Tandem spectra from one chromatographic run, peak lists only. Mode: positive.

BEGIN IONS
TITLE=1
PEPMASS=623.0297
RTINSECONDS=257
623.0316 999
540.0068 674
477.9895 276
558.0169 241
393.9735 161
475.9932 127
415.9745 123
455.9893 116
541.0094 72
331.9565 72
413.9783 60
457.9878 52
351.9596 51
END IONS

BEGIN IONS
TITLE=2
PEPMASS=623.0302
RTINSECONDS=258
623.0317 999
540.0059 876
558.0152 331
477.9904 308
393.9728 161
475.9947 159
455.9862 156
415.9739 145
541.0063 111
413.9765 109
351.9606 72
457.9883 67
478.9889 52
331.9547 49
373.9648 45
333.9511 42
269.9416 40
END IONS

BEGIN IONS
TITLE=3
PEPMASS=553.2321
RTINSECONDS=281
331.1444 999
313.1317 899
245.0691 120
271.0878 118
332.1477 101
253.0778 84
314.1466 81
553.2331 80
209.0495 78
454.2873 78
333.1393 61
319.1513 58
297.0894 56
279.0542 54
END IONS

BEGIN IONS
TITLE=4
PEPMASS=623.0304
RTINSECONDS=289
623.0317 999
540.0055 732
477.9892 258
558.0168 249
475.9924 168
393.9732 117
455.9884 110
541.0104 81
331.9561 72
414.3003 66
413.9799 64
415.9740 62
432.3081 47
289.9445 47
351.9615 46
291.9400 44
395.9642 40
457.9820 39
559.0215 39
END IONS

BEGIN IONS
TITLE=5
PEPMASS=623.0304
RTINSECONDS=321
623.0320 999
540.0067 763
477.9914 287
558.0184 251
393.9708 173
455.9910 156
475.9955 140
415.9740 114
413.9756 80
541.0073 79
351.9632 65
331.9574 55
353.9567 49
289.9427 45
457.9803 43
269.9398 34
END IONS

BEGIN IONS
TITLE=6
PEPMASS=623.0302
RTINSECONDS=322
623.0321 999
540.0070 878
558.0190 279
477.9897 267
475.9946 182
455.9874 121
413.9772 111
393.9716 108
415.9737 107
541.0077 64
331.9563 59
478.9916 52
269.9380 43
351.9612 41
457.9899 39
559.0178 38
289.9474 38
END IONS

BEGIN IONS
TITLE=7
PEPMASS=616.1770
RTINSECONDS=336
616.1799 999
557.1678 317
558.1632 219
540.0057 165
477.9912 114
614.1818 84
455.9851 56
398.2497 55
END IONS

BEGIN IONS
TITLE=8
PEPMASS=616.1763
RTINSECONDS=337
616.1752 999
557.1638 344
540.0085 150
558.1691 124
614.1777 69
558.0197 56
556.1626 49
475.9976 48
477.9975 44
559.1696 40
455.9839 32
413.9774 31
289.9421 28
555.1611 28
362.1818 27
393.9780 27
498.1560 27
310.9451 24
END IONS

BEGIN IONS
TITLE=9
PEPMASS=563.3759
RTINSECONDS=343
563.3767 999
378.8463 42
END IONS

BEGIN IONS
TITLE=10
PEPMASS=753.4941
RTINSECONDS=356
184.0746 999
753.4918 549
185.0774 71
98.9888 37
END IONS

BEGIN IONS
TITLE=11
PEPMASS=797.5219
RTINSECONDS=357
797.5176 999
184.0736 93
682.9827 59
629.9698 53
END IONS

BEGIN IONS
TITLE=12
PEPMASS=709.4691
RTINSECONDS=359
709.4673 999
104.1094 77
556.9243 41
478.3335 36
631.9043 35
END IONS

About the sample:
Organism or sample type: Homo sapiens
Instrument: maXis
Preparation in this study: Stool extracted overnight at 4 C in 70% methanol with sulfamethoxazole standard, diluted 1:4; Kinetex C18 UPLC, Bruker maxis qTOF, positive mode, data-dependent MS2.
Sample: clinical group: inflammatory bowel disease; material: blood serum
Study: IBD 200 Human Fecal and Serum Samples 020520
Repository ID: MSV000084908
